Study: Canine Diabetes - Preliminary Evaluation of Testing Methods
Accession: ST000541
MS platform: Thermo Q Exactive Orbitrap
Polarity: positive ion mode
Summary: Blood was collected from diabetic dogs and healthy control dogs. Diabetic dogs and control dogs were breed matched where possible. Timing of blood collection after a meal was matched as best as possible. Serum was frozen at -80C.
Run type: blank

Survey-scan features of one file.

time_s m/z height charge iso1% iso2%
4 147.9701 2.4e5 - - -
4 108.0228 1.7e5 - - -
4 106.0287 1.2e5 - - -
4 168.4832 1.2e5 - - -
4 193.9295 1.1e5 - - -
4 94.5458 1.0e5 - - -
4 178.9900 9.7e4 - - -
4 276.8954 8.1e4 - - -
4 162.0013 7.9e4 - - -
4 190.9780 7.7e4 - - -
5 167.9981 2.8e5 - - -
5 223.9877 2.6e5 - - -
5 169.9972 1.8e5 - - -
5 149.9556 7.6e4 - - -
5 197.9919 7.2e4 - - -
5 249.9692 6.0e4 - - -
5 156.9656 1.3e5 - - -
5 226.9742 1.0e5 - - -
5 104.0704 1.4e5 - - -
5 226.9511 8.0e4 - - -
5 72.0808 7.2e4 - - -
5 193.9732 6.1e4 - - -
6 72.0444 8.5e4 - - -
6 114.0732 7.8e4 - - -
6 172.9768 1.8e5 - - -
6 211.0019 9.3e4 - - -
6 93.0213 7.1e4 - - -
7 186.0182 8.0e4 - - -
7 80.0494 1.2e5 - - -
7 124.0393 7.3e4 - - -
8 255.9432 8.9e4 - - -
8 217.9977 8.6e4 - - -
8 110.0600 8.2e4 - - -
8 130.0861 1.5e5 - - -
8 106.5389 9.8e4 - - -
8 113.0345 1.6e5 - - -
8 99.0804 2.6e5 - - -
8 76.0393 1.4e5 - - -
9 108.0443 1.5e5 - - -
9 85.0284 3.0e5 - - -
9 84.0444 1.6e5 - - -
9 71.0492 9.1e4 - - -
9 98.0601 8.5e4 - - -
9 120.0442 7.8e4 - - -
9 97.0648 1.9e5 - - -
9 122.0599 9.8e4 - - -
9 91.5423 9.3e4 - - -
9 105.0448 6.8e4 - - -
9 155.1426 6.0e4 - - -
10 88.0756 4.4e5 - - -
10 161.0497 1.3e5 - - -
10 113.5286 8.3e4 - - -
10 81.0699 1.2e5 - - -
10 123.0551 7.4e4 - - -
10 190.0026 1.2e5 - - -
10 97.0396 1.0e5 - - -
11 109.1011 1.8e5 - - -
11 83.0491 1.1e5 - - -
11 121.0646 7.0e4 - - -
11 99.0441 3.5e5 - - -
11 127.1115 2.5e5 - - -
11 171.1376 1.6e5 - - -
11 112.0392 1.5e5 - - -
11 100.0755 1.3e5 - - -
11 111.0551 1.1e5 - - -
11 163.0595 9.1e4 - - -
11 176.9716 4.1e5 - - -
11 85.0648 2.7e5 - - -
11 86.0600 2.0e5 - - -
11 185.1532 8.7e4 - - -
11 111.0803 3.4e5 1 9 -
11 141.1271 1.0e5 - - -
11 75.0634 7.2e4 - - -
11 122.0366 6.8e4 - - -
12 117.0545 3.2e5 - - -
12 139.1115 1.7e5 - - -
12 96.0024 2.0e5 - - -
12 157.0857 1.4e5 - - -
12 171.1011 8.2e4 - - -
12 83.0854 7.6e4 - - -
12 123.0803 6.4e4 - - -
12 186.9558 3.0e5 - - -
12 157.1220 2.8e5 - - -
12 113.0959 2.7e5 - - -
12 114.0549 3.6e5 - - -
12 125.0960 3.2e5 - - -
12 153.1270 9.1e4 - - -
13 127.0752 3.8e5 1 9 8
13 139.0752 1.6e5 - - -
13 108.0210 1.0e5 - - -
13 126.0548 1.0e5 - - -
13 135.0205 6.3e4 - - -
13 142.9616 1.0e5 - - -
13 89.0597 8.5e4 - - -
13 95.0854 1.1e5 - - -
14 88.0392 2.4e5 - - -
14 131.0701 1.3e5 - - -
14 103.0753 7.7e4 - - -
14 145.0856 6.2e4 - - -
14 128.0704 2.0e5 - - -
14 102.0548 3.0e5 - - -
14 141.0545 6.4e4 - - -
14 141.0908 2.7e5 - - -
14 143.0701 1.9e5 - - -
14 117.0909 6.2e4 - - -
15 101.0344 9.4e4 - - -
15 155.1063 1.4e5 - - -
15 203.0334 2.1e5 - - -
15 109.0647 7.3e4 - - -
15 202.9955 7.8e4 - - -
15 107.0330 6.1e4 - - -
16 111.0439 1.8e5 - - -
16 118.0498 1.0e5 - - -
16 149.0359 9.6e4 - - -
16 147.9894 6.9e4 - - -
16 100.0392 2.4e5 - - -
16 102.0206 1.0e5 - - -
16 125.0596 1.8e5 - - -
16 107.0490 9.6e4 - - -
16 219.0058 6.4e4 - - -
17 153.0907 1.0e5 - - -
17 123.1167 8.9e4 - - -
17 169.1220 7.0e4 - - -
17 148.0389 6.2e4 - - -
17 117.5416 7.9e4 - - -
18 177.9794 3.4e5 - - -
18 103.0389 2.4e5 - - -
18 144.0653 9.0e4 - - -
18 157.9928 8.2e4 - - -
18 115.0390 2.0e5 - - -
18 104.0341 1.3e5 - - -
19 127.0388 1.3e5 - - -
19 145.0492 8.9e4 - - -
19 120.0766 1.9e5 - - -
20 119.0603 6.6e4 - - -
21 141.9781 6.9e4 - - -
22 142.9616 1.4e5 - - -
26 142.9616 1.3e5 - - -
26 141.9776 8.2e4 - - -
29 126.0270 7.5e4 - - -
30 130.0162 6.1e4 - - -
32 121.0507 7.1e4 - - -
32 107.9503 6.9e4 - - -
33 231.9701 1.9e5 - - -
33 190.0285 1.2e5 - - -
33 178.9757 7.5e4 - - -
33 328.9445 6.3e4 - - -
33 163.0176 6.1e4 - - -
33 272.9425 6.1e4 - - -
33 179.9897 2.7e5 - - -
33 161.9971 2.0e5 - - -
33 156.9740 1.9e5 - - -
33 202.9793 1.5e5 - - -
33 212.9636 1.5e5 - - -
33 177.0083 1.0e5 - - -
33 158.9994 9.8e4 - - -
33 196.9609 7.5e4 - - -
33 224.9553 7.2e4 - - -
33 190.9935 6.7e4 - - -
33 189.0443 6.6e4 - - -
33 147.0344 4.3e5 - - -
33 116.9756 4.1e5 - - -
33 119.0395 3.6e5 - - -
33 171.0340 3.6e5 - - -
33 162.0338 3.6e5 - - -
33 199.0288 3.4e5 - - -
33 149.0023 3.0e5 - - -
33 250.9552 2.9e5 - - -
33 121.0074 2.8e5 - - -
33 149.0136 2.8e5 - - -
33 204.0263 2.7e5 1 13 -
33 88.9808 2.6e5 - - -
33 201.9915 2.6e5 - - -
33 152.0131 2.5e5 - - -
33 247.9425 2.4e5 - - -
33 139.0178 2.0e5 - - -
33 139.0292 1.9e5 - - -
33 194.9656 1.7e5 - - -
33 165.0447 1.7e5 - - -
33 194.0419 1.6e5 - - -
33 209.0048 1.5e5 - - -
33 208.9542 1.5e5 - - -
33 96.0236 1.3e5 - - -
33 162.0450 1.3e5 - - -
33 162.9815 1.1e5 - - -
33 180.0556 1.1e5 - - -
33 137.0501 1.1e5 - - -
33 204.9677 1.0e5 - - -
33 167.0236 8.7e4 - - -
33 179.0122 7.6e4 - - -
33 173.9984 7.3e4 - - -
33 186.0335 6.1e4 - - -
33 225.9952 2.8e5 - - -
33 181.0101 2.6e5 - - -
33 216.0109 2.2e5 - - -
33 171.0260 7.9e4 - - -
33 234.9509 7.4e4 - - -
33 121.0204 7.2e4 - - -
33 190.9436 7.0e4 - - -
34 198.9998 7.4e4 - - -
